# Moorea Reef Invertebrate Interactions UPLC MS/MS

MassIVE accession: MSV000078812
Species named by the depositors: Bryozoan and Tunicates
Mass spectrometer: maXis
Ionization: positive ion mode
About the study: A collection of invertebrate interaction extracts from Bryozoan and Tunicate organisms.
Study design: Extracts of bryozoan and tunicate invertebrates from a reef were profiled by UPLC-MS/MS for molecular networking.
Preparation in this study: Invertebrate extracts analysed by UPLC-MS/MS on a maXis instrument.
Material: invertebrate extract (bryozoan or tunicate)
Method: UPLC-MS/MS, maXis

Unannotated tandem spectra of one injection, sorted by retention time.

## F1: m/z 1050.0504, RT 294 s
# m/z (Th)	Relative intensity
129.0512	999
230.2550	484
946.5743	438
943.9881	415
426.2366	400
925.7982	392
543.8577	377
900.2447	377
668.2289	346
883.6009	338
903.5837	338
820.1839	330
129.0007	284
935.7011	269
929.0933	254
944.0793	238
424.0016	223
781.7071	154

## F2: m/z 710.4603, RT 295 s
# m/z (Th)	Relative intensity
437.1908	999
438.1962	250
533.3154	142
522.9351	132
487.3746	127
555.8252	125
440.1957	118
644.3281	118
105.0850	110
425.4241	108
535.9971	108
604.7865	108
533.4761	105
296.2649	103
283.0939	100
640.2551	100
523.2672	98
498.7380	95

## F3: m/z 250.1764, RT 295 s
# m/z (Th)	Relative intensity
198.9251	999
234.9495	617
174.9895	469
98.9881	452
198.1017	452
97.1152	417
170.9637	417
111.0956	408
114.9673	391
107.0844	382
200.9589	374
130.9963	365
199.9621	365
194.9037	356
232.8519	356
172.9328	313
114.1031	295
138.0922	295

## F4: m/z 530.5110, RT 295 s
# m/z (Th)	Relative intensity
437.1898	999
438.1846	559
507.4792	315
331.1846	295
433.5111	290
381.8985	285
356.8900	280
434.9451	275
365.9763	270
404.4910	270
408.8509	270
374.9264	265
495.4565	260
528.4348	260
349.3551	255
446.8642	235
498.5071	235
114.0521	230

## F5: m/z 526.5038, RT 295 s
# m/z (Th)	Relative intensity
437.1934	999
438.1937	590
486.9795	554
356.8637	509
510.0078	481
183.1385	445
393.8889	436
498.4849	427
433.3744	418
462.4750	418
231.1070	409
413.2787	400
265.0002	390
492.3138	390
218.9380	381
373.8835	381
442.8579	381
245.1503	372

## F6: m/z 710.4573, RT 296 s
# m/z (Th)	Relative intensity
437.1930	999
535.3385	339
438.2007	288
437.2755	240
522.4124	236
393.8495	207
134.9988	203
439.2366	193
603.7795	189
297.1798	174
364.2472	174
440.2084	165
510.0844	160
645.0303	160
538.7217	155
517.7133	146
583.8167	141
439.1908	127

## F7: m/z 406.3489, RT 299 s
# m/z (Th)	Relative intensity
344.3148	999
256.2673	907
300.2892	600
296.2521	404
406.3516	387
257.2643	364
298.2713	341
185.0764	329
146.1124	318
107.0865	306
247.0914	306
100.8930	300
121.0600	289
222.1785	289
254.9630	289
343.1967	289
328.2306	277
323.2286	271

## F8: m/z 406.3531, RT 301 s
# m/z (Th)	Relative intensity
300.2913	999
344.3111	847
406.3488	626
238.2501	559
296.2547	525
176.1280	466
230.2340	457
146.1172	449
352.8622	449
297.2723	432
301.2843	423
240.8747	406
132.0981	398
256.2613	390
289.9620	390
290.8975	381
100.1113	364
328.8685	356

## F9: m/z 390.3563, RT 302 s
# m/z (Th)	Relative intensity
328.3195	999
390.3557	999
329.3265	449
149.0231	442
285.2962	415
229.2361	401
191.0577	374
214.9685	367
130.9986	360
132.1036	353
223.9399	340
313.1613	340
274.8587	333
300.2943	326
302.8883	320
336.8699	320
269.1446	313
314.8848	313

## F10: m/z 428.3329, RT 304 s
# m/z (Th)	Relative intensity
428.3336	999
359.2498	500
314.9024	455
109.1005	425
295.1602	418
406.2249	395
368.8699	388
366.8633	358
293.9313	320
382.3611	320
217.8827	313
124.0854	298
279.1854	298
353.0564	291
353.1760	291
193.0477	276
305.8690	268
254.3090	261

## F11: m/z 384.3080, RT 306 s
# m/z (Th)	Relative intensity
384.3075	999
290.8942	95
309.9911	91
345.0858	87
142.8980	85
255.8625	83
340.2772	77
256.9135	75
270.9259	75
312.1942	74
236.8663	72
218.9263	71
133.0692	69
281.8806	67
331.2287	66
313.1579	64
255.1440	63
325.3361	63

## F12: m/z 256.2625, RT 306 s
# m/z (Th)	Relative intensity
256.2630	999
102.0912	255
198.9232	245
191.9413	215
184.9221	208
239.9342	205
71.0839	198
166.9771	198
212.2505	198
184.9887	194
45.0645	178
176.9763	178
231.9272	178
221.0178	171
189.0260	161
107.0886	154
167.0182	151
234.9527	151
